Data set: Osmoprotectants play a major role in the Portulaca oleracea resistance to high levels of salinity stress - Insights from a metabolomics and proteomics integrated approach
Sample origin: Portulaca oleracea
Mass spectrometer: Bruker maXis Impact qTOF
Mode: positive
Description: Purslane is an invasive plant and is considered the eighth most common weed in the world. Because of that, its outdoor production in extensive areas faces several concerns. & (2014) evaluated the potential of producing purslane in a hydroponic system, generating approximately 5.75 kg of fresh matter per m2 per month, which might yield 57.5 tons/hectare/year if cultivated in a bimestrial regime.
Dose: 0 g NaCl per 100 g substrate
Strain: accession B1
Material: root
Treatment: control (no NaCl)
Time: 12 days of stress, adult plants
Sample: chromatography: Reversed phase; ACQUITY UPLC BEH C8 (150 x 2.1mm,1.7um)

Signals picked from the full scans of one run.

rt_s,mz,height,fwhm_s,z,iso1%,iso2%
798,720.5,9.1e2,11,-,-,-
798,797.6,9.5e2,8,-,-,-
798,324.1,8.8e2,18,-,-,-
799,778.2,1.1e3,24,-,-,-
799,571.4,8.4e2,13,-,-,-
800,897.1,8.5e2,7,-,-,-
800,297.2,1.2e3,12,-,-,-
800,703.6,8.7e2,9,-,-,-
801,1522.0,1.5e3,4,-,-,-
801,307.2,1.9e3,4,-,-,-
801,453.8,1.7e3,4,-,-,-
801,337.0,1.1e3,2,-,-,-
802,489.8,1.9e3,4,-,-,-
802,379.0,1.3e3,2,-,-,-
802,362.9,9.7e2,11,-,-,-
802,1222.0,2.0e3,185,-,-,-
802,1042.2,9.1e2,10,-,-,-
802,817.3,8.6e2,9,-,-,-
803,701.6,2.5e3,13,1,66,-
803,680.6,1.3e3,14,1,70,-
803,327.2,1.3e3,9,-,-,-
803,926.2,9.5e2,6,-,-,-
803,430.9,8.3e2,5,-,-,-
803,871.7,1.1e3,13,-,-,-
804,700.8,1.3e3,37,-,-,-
804,739.9,8.9e2,9,-,-,-
805,797.6,1.0e3,8,-,-,-
805,301.1,1.3e3,20,-,-,-
806,383.4,2.0e3,30,-,-,-
806,867.6,9.6e2,30,-,-,-
806,954.7,9.1e2,8,-,-,-
806,307.2,2.1e3,2,-,-,-
806,855.6,8.4e2,10,-,-,-
807,810.1,1.0e3,9,-,-,-
807,473.8,8.5e2,7,-,-,-
807,686.6,9.9e2,21,-,-,-
807,388.2,9.5e2,9,-,-,-
807,1071.3,9.0e2,5,-,-,-
808,294.9,2.5e3,5,-,-,-
808,739.2,9.2e2,9,-,-,-
808,307.2,2.0e3,2,-,-,-
808,363.3,8.3e2,8,-,-,-
809,926.2,9.5e2,7,-,-,-
810,294.9,2.3e3,2,-,-,-
810,327.2,1.2e3,7,-,-,-
811,362.9,1.2e3,9,-,-,-
811,809.6,1.0e3,64,-,-,-
811,838.6,8.4e2,13,-,-,-
812,751.5,8.2e2,3,-,-,-
812,307.2,2.2e3,14,-,-,-
812,433.3,1.0e3,4,-,-,-
813,897.7,1.3e3,2,-,-,-
813,897.1,8.3e2,5,-,-,-
814,409.4,2.4e3,4,-,-,-
814,660.6,1.5e3,5,-,-,-
814,680.6,1.4e3,13,-,-,-
814,294.9,2.4e3,8,-,-,-
814,817.3,8.3e2,5,-,-,-
814,372.9,8.3e2,5,-,-,-
814,894.3,8.2e2,3,-,-,-
815,482.4,1.1e3,19,-,-,-
815,816.9,9.9e2,25,-,-,-
815,1129.3,8.4e2,5,-,-,-
816,933.0,8.9e2,3,-,-,-
816,308.2,8.2e2,10,-,-,-
816,327.2,1.3e3,6,-,-,-
816,894.7,9.7e2,7,-,-,-
817,307.0,2.0e3,3,-,-,-
817,362.9,1.3e3,7,-,-,-
817,894.7,1.2e3,5,-,-,-
817,378.9,8.5e2,45,-,-,-
818,839.1,9.7e2,12,-,-,-
818,898.7,9.3e2,13,-,-,-
818,739.5,1.1e3,20,-,-,-
818,362.9,1.0e3,5,-,-,-
819,702.6,1.2e3,33,1,55,-
819,925.7,9.0e2,10,-,-,-
819,654.6,8.5e2,11,-,-,-
819,353.3,8.4e2,13,-,-,-
819,855.6,9.2e2,18,-,-,-
820,897.7,1.6e3,8,-,-,-
820,677.6,1.3e3,16,-,-,-
820,301.1,1.3e3,10,-,-,-
820,339.3,1.1e3,30,-,-,-
820,327.3,1.7e3,3,-,-,-
820,461.4,1.2e3,3,-,-,-
820,896.6,8.6e2,15,-,-,-
821,897.1,8.3e2,15,-,-,-
821,660.6,1.8e3,9,-,-,-
821,327.2,1.2e3,7,-,-,-
821,433.3,9.3e2,9,-,-,-
822,685.6,1.5e3,38,-,-,-
822,954.7,1.0e3,16,-,-,-
822,681.6,9.2e2,50,-,-,-
822,913.9,8.2e2,7,-,-,-
822,285.0,1.7e3,58,-,-,-
822,438.4,9.8e2,8,-,-,-
822,751.5,8.4e2,5,-,-,-
823,781.1,8.7e2,7,-,-,-
824,778.2,9.0e2,14,-,-,-
